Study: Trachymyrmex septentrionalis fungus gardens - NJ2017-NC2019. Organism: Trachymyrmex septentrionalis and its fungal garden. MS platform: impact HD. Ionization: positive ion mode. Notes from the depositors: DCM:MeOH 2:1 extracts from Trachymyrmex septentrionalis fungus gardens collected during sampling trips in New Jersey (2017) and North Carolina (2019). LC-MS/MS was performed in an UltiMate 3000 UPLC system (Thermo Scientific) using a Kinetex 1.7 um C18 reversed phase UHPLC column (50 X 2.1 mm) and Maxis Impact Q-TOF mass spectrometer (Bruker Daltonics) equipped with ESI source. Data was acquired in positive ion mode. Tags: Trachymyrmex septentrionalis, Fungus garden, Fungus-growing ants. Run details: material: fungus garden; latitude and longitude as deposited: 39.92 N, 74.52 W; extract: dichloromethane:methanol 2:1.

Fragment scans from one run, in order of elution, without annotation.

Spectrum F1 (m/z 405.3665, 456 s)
(405.3659,1000) (139.0520,765) (153.0691,317) (111.0536,308) (93.0409,255) (195.1190,239) (95.0559,233) (167.0854,211) (181.1017,203) (137.0358,147) (209.1374,125) (140.0536,95) (251.1897,93) (154.0725,84) (91.0242,83) (223.1533,81) (403.3515,78) (279.2214,76) (112.0578,74) (182.1083,72) (121.0397,66) (94.0433,65) (293.2364,63) (149.1084,60) (107.0577,59) (265.2040,58) (403.3127,58) (109.0744,54)

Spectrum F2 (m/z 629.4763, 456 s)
(629.4761,1000) (317.1984,177) (627.4957,131) (373.2291,66) (318.2016,46) (374.2293,25) (626.4783,23) (313.2637,20) (375.2370,19) (626.5243,16) (319.2136,14) (299.0518,11) (411.3564,11) (223.0492,10) (608.4951,10) (225.0288,10) (207.0810,10) (107.0578,9) (355.0627,9) (221.0989,9) (345.1874,9) (627.3599,8) (528.4136,8) (601.4794,8) (95.0556,8) (581.4598,8)

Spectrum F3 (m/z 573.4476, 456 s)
(573.4469,1000) (317.1982,530) (571.4330,256) (411.3572,204) (318.2001,112) (571.5026,96) (570.4929,89) (570.4252,66) (446.3958,65) (412.3615,59) (393.3473,58) (473.3563,56) (287.9024,55) (95.0561,41) (121.0797,40) (538.4163,36) (555.4998,35) (137.0720,34) (133.0761,33) (96.0583,30) (93.0415,29) (191.0914,28)

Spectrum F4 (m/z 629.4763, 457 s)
(629.4761,1000) (317.1993,205) (627.4976,138) (373.2279,102) (318.2014,79) (319.2141,43) (313.2624,35) (626.4871,24) (223.0490,24) (374.2285,23) (135.0928,15) (375.2413,15) (411.3568,13) (314.2764,12) (355.0606,11) (286.0017,11) (221.0993,10) (320.2188,10) (145.0780,10) (105.0422,9) (225.0292,9) (376.2728,9) (350.2223,8) (137.1055,8) (385.1905,8) (626.3192,8)

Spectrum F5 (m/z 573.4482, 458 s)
(573.4500,1000) (411.3568,534) (317.1986,451) (571.4352,218) (571.4695,187) (412.3592,119) (318.2011,86) (81.0401,83) (570.4772,70) (319.1984,61) (570.4169,61) (111.0895,47) (235.1168,47) (177.0409,47) (428.3914,45) (554.4671,42) (85.0715,41) (570.5682,41) (538.4540,37)

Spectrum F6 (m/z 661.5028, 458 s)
(661.5002,1000) (659.4559,185) (659.5161,141) (349.2258,120) (193.1022,106) (352.3885,86) (405.2538,61) (658.5136,58) (237.0936,54) (395.1747,50) (249.0954,47) (507.3625,45) (495.2613,39) (235.1150,32) (551.3293,32) (350.2349,28) (646.7305,28) (406.2604,27) (411.3668,27) (631.4932,22) (410.3737,22) (235.0783,21) (607.3895,21) (491.3648,19) (383.2336,18) (348.2227,18) (217.1422,18) (203.1217,17)

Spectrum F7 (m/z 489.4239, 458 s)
(489.4235,1000) (487.4088,872) (447.3579,115) (198.1703,75) (426.3276,62) (180.1526,61) (157.0797,60) (449.3647,49) (470.4615,47) (142.1405,45) (486.3884,45)

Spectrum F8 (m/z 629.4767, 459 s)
(629.4760,1000) (627.4962,267) (317.1970,194) (318.2001,58) (373.2288,55) (626.5052,39) (319.2119,36) (109.0728,36) (626.4464,34) (412.3581,33) (543.4354,25) (411.3582,24) (123.0888,21) (313.2636,21) (314.2673,21) (189.1484,21) (284.9956,21) (627.3335,20) (149.1084,20) (237.0953,18) (93.0409,17) (393.3480,17) (627.2462,17) (166.0692,17) (180.0826,16) (355.0637,16) (374.2300,16)

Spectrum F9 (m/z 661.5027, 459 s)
(661.5018,1000) (659.4687,213) (193.1009,194) (659.5124,191) (349.2254,172) (352.3867,151) (237.0956,96) (395.1765,90) (235.0790,86) (405.2554,82) (658.5076,67) (495.2628,55) (249.0954,53) (221.0974,45) (350.2285,45) (551.3292,42) (646.7228,40) (353.3912,31) (135.0927,30) (217.1078,28) (396.1769,26) (659.3431,26) (195.0823,25) (356.3822,25) (507.3581,24) (533.4051,23) (235.1140,23) (277.1297,22)

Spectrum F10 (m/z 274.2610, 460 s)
(274.2609,1000) (256.2487,214) (254.2365,115) (106.0578,97) (230.2313,91) (88.0458,64) (102.0619,60)

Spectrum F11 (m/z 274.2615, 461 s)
(274.2608,1000) (256.2515,219) (254.2334,123) (106.0560,76) (88.0446,43) (230.1221,43) (257.2557,42)

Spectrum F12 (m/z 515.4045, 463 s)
(515.4048,1000) (483.3767,608) (484.3804,200) (513.3895,125) (256.2513,92) (481.3629,82) (283.2519,67) (512.5018,52) (513.5053,40) (485.3878,32) (123.0911,25) (482.3665,25) (257.2523,22) (284.2533,20) (473.3764,17) (512.4417,15) (120.0570,13)

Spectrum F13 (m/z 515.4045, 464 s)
(515.4039,1000) (483.3772,591) (484.3816,181) (256.2495,45) (283.2510,43) (513.3978,35) (485.3845,28) (512.5009,25) (481.3627,23) (95.0562,12) (494.4975,12)

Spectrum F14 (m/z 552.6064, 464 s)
(552.6060,1000) (296.3197,532) (550.6243,135) (297.3228,110) (534.5974,90) (264.2544,75) (300.3150,73) (515.4052,66) (535.5971,45) (282.2669,38) (483.3743,35) (214.0699,29) (282.3013,25) (300.2780,24) (298.3310,19) (536.4995,17) (109.0750,17) (252.2537,16) (476.4810,15) (538.5157,14) (268.2886,14) (301.3208,14) (536.6030,13) (265.2553,12) (352.3849,12) (549.4550,11) (324.3478,11) (223.0470,11)

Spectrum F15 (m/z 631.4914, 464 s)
(631.4901,1000) (629.3726,792) (319.2134,87) (629.4943,55) (313.2635,44) (375.2431,36) (628.4911,36) (355.0612,30) (377.2632,27) (320.2210,26) (321.2299,22) (337.2617,18)

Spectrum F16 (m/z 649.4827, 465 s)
(649.4816,1000) (495.2632,193) (647.4650,155) (468.3520,149) (551.3261,117) (439.1942,80) (204.0955,71) (607.3940,68) (646.4899,50) (469.3534,40) (552.3336,37) (634.5889,31) (496.2594,30) (608.3965,30) (278.2392,22) (578.5215,22) (251.1108,22) (147.0924,19) (237.0999,18) (257.1033,17) (225.0987,17) (109.0733,15) (253.0725,14) (605.4619,13) (598.5509,13) (383.1286,13) (193.1017,13) (631.4604,13)

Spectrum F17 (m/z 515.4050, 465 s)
(515.4048,1000) (483.3775,662) (484.3819,213) (256.2497,55) (485.3806,31) (283.2536,27) (512.4988,16) (513.4294,15) (513.5024,14)

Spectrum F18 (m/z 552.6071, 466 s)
(552.6055,1000) (296.3196,574) (297.3233,144) (550.6273,135) (534.5955,105) (515.4070,87) (300.3140,61) (264.2562,43) (535.5967,42) (536.5034,27) (298.3252,27) (483.3778,26) (109.0736,20) (282.2672,19) (282.3022,18) (149.1100,16) (214.0684,15) (122.0701,14) (301.3222,14) (538.5079,14) (105.0425,14) (550.3765,14) (268.2907,13) (300.2815,13) (476.4792,13) (252.2566,12) (324.3524,12) (516.4105,12)

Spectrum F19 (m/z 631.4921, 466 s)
(631.4908,1000) (629.3732,786) (319.2147,95) (629.5016,43) (375.2428,41) (313.2619,34) (321.2297,28) (377.2611,19) (628.5131,19) (320.2162,17)

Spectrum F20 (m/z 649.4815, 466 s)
(649.4825,1000) (495.2625,370) (551.3242,292) (647.4651,214) (607.3884,173) (468.3542,168) (552.3277,81) (439.1984,77) (496.2661,76) (204.0944,73) (646.5006,61) (608.3961,57) (211.0763,36) (83.0558,31) (469.3668,31) (235.0827,31) (646.5573,28) (95.0543,24) (205.0973,23) (195.0807,22) (617.4510,21) (647.3351,21) (609.4268,21) (384.2494,21) (260.2221,20) (470.3539,20) (225.0907,20) (440.1979,19)

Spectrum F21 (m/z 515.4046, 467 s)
(515.4043,1000) (483.3775,605) (484.3803,219) (485.3826,38) (283.2512,25) (256.2484,21) (512.5005,13)

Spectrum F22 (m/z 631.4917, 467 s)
(631.4900,1000) (629.3747,793) (319.2132,113) (375.2423,60) (629.4825,54) (313.2624,33) (321.2281,30) (320.2173,25) (474.3018,18)

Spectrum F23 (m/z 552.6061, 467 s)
(552.6064,1000) (296.3202,588) (550.6270,169) (297.3221,152) (515.4046,141) (534.5961,89) (483.3799,55) (300.3176,49) (535.6001,48) (264.2543,27) (516.4070,21) (324.3536,19) (476.4776,19) (298.3296,18) (549.3555,18) (214.0703,16) (536.4982,13) (301.3184,12) (550.4152,12) (484.3789,12) (282.3055,12)

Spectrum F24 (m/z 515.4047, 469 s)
(515.4043,1000) (483.3774,689) (484.3805,229) (485.3859,35) (256.2499,28) (283.2509,26) (512.5021,16) (513.4273,14)

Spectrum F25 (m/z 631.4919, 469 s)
(631.4916,1000) (629.3734,587) (319.2139,200) (375.2411,66) (320.2179,42) (313.2643,40) (530.3714,38) (474.3135,34) (629.5025,33) (629.4720,32) (586.4379,24) (376.2473,22) (531.3765,15) (475.3108,14)

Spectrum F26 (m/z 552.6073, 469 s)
(552.6063,1000) (296.3207,518) (550.6266,163) (297.3226,99) (300.3138,84) (515.4041,83) (534.5960,80) (535.5951,36) (549.3522,34) (483.3806,25) (264.2547,24) (516.4052,24) (476.4852,22) (550.3563,22) (549.4460,14) (282.3028,14) (282.2696,13) (324.3519,13) (536.4474,13) (268.2876,11) (301.3220,11) (237.0948,11) (265.2403,11) (536.5031,11) (550.4409,11)

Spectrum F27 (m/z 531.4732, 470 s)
(529.4562,1000) (531.4732,945) (528.5054,61) (283.2509,60) (528.4439,28) (123.0922,26) (512.4317,24) (460.4111,21)

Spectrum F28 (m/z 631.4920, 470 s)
(631.4910,1000) (629.3740,457) (319.2139,206) (474.3110,93) (530.3756,71) (375.2445,52) (320.2167,47) (586.4350,46) (629.5084,44) (313.2621,35) (587.4362,27) (531.3798,22) (475.3127,21) (376.2448,17) (377.2578,16) (314.2682,15) (321.2347,15) (418.2471,14) (628.4698,12) (412.3601,9)

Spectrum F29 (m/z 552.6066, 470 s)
(552.6062,1000) (296.3195,541) (550.6259,163) (297.3246,126) (534.5947,84) (549.3553,49) (300.3147,40) (535.6004,39) (515.4012,35) (264.2566,32) (550.3597,28) (282.3032,25) (105.0420,22) (268.2869,21) (298.3247,19) (301.3162,17) (214.0673,16) (536.4434,14) (536.5045,14) (516.4058,14) (476.4809,13) (536.6053,12) (550.4578,12) (483.3842,12)

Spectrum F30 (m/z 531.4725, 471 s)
(531.4719,1000) (529.4565,945) (283.2496,38) (458.3937,27) (528.4388,23) (123.0186,20)
